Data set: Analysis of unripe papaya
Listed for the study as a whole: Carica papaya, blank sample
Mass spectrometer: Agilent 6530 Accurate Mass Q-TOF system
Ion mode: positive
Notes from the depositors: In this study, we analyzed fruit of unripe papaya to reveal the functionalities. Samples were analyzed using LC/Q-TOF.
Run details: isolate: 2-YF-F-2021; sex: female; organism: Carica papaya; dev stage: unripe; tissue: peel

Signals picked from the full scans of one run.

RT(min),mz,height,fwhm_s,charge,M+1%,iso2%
31.02,122.053,6.4e3,22,-,-,-
31.02,121.139,4.6e3,22,-,-,-
31.04,922.010,5.8e4,22,1,20,-
31.07,121.051,8.7e4,22,-,-,-
31.07,247.226,1.2e4,7,-,-,-
31.08,264.253,4.8e3,7,-,-,-
31.22,272.257,3.2e3,6,1,22,-
31.24,410.346,3.4e3,22,-,-,-
31.31,923.012,1.3e4,22,-,-,-
31.41,332.330,6.1e3,6,-,-,-
31.44,284.330,1.1e4,9,-,-,-
31.44,121.051,9.7e4,22,1,8,-
31.44,922.010,5.9e4,22,-,-,-
31.63,261.241,3.8e3,24,-,-,-
31.68,121.139,4.6e3,17,-,-,-
31.78,359.371,1.1e4,5,1,16,-
31.79,358.368,4.3e4,5,-,-,-
31.82,121.051,1.0e5,22,1,7,-
31.82,922.010,6.2e4,22,1,20,-
31.92,121.139,4.4e3,4,-,-,-
32.15,163.075,5.9e3,12,-,-,-
32.17,122.053,7.7e3,22,-,-,-
32.19,121.051,1.1e5,22,-,-,-
32.19,922.010,6.3e4,22,1,20,-
32.24,239.129,3.5e3,56,-,-,-
32.25,326.378,8.2e3,6,1,28,-
32.34,468.388,3.3e3,31,-,-,-
32.50,239.129,3.2e3,19,-,-,-
32.50,228.228,3.7e3,5,1,23,-
32.57,922.010,5.9e4,22,1,20,-
32.57,121.051,1.0e5,22,1,7,-
32.59,226.097,7.6e3,6,1,20,-
32.59,340.393,7.5e3,6,1,36,-
32.60,424.361,3.4e3,30,-,-,-
32.69,279.159,3.6e4,6,1,18,3
32.69,149.023,2.1e4,6,1,11,-
32.69,205.085,1.3e4,5,-,-,-
32.78,321.166,6.0e3,7,-,-,-
32.95,239.129,3.5e3,9,-,-,-
32.95,121.051,1.3e5,22,-,-,-
32.95,922.010,6.6e4,22,1,19,-
32.95,261.109,3.4e3,269,-,-,-
33.30,122.053,8.6e3,22,-,-,-
33.31,312.362,1.4e4,11,1,27,-
33.32,121.051,1.2e5,22,-,-,-
33.32,922.010,5.9e4,22,1,21,-
33.44,600.468,3.2e3,8,1,40,-
33.44,261.110,3.1e3,21,-,-,-
33.57,556.441,4.6e3,8,1,38,-
33.59,369.125,3.9e3,6,1,29,-
33.68,122.053,8.6e3,21,-,-,-
33.70,121.051,1.2e5,22,-,-,-
33.70,922.010,5.9e4,22,1,21,-
33.71,512.415,6.4e3,8,-,-,-
33.79,468.388,8.4e3,8,1,31,-
33.79,239.129,3.7e3,64,-,-,-
33.90,425.364,3.6e3,7,-,-,-
33.92,424.362,1.1e4,7,-,-,-
33.95,448.295,4.1e3,5,-,-,-
33.95,434.274,3.3e3,6,1,31,-
33.96,403.232,4.2e4,6,1,26,-
33.97,425.214,1.2e4,6,1,27,-
33.97,329.159,8.4e3,6,-,-,-
34.00,239.129,3.2e3,13,-,-,-
34.02,396.332,3.3e3,86,-,-,-
34.02,363.310,4.4e3,6,-,-,-
34.02,380.336,1.1e4,7,1,27,-
34.07,121.051,1.3e5,22,-,-,-
34.07,922.010,5.9e4,22,1,20,-
34.07,319.284,5.8e3,7,-,-,-
34.09,336.310,1.2e4,7,1,22,-
34.12,199.168,6.4e3,6,1,19,-
34.13,111.117,4.2e3,5,-,-,-
34.14,275.258,5.3e3,7,-,-,-
34.15,292.284,3.3e3,8,-,-,-
34.35,239.129,3.4e3,15,-,-,-
34.45,121.051,1.4e5,22,1,7,-
34.45,922.010,6.1e4,22,1,21,4
34.57,368.424,1.2e4,23,-,-,-
34.59,369.427,3.8e3,18,-,-,-
34.70,340.393,6.2e3,15,-,-,-
34.78,923.012,1.3e4,22,-,-,-
34.80,121.051,1.4e5,22,1,7,-
34.80,440.358,3.2e3,209,-,-,-
34.82,922.010,6.0e4,22,-,-,-
34.83,101.071,1.6e4,454,-,-,-
34.88,433.330,7.7e3,7,-,-,-
34.94,239.129,3.3e3,32,-,-,-
35.16,130.159,3.7e3,157,-,-,-
35.20,121.051,1.7e5,22,-,-,-
35.20,922.010,6.7e4,22,-,-,-
35.26,256.263,6.7e3,6,-,-,-
35.39,398.233,4.6e3,5,1,42,-
35.41,419.315,4.6e3,118,-,-,-
35.45,59.060,4.0e3,116,-,-,-
35.47,923.012,1.2e4,21,-,-,-
35.54,122.053,1.1e4,21,-,-,-
35.56,121.051,1.5e5,22,-,-,-
35.56,922.010,5.8e4,22,-,-,-
35.73,668.618,1.0e4,76,-,-,-
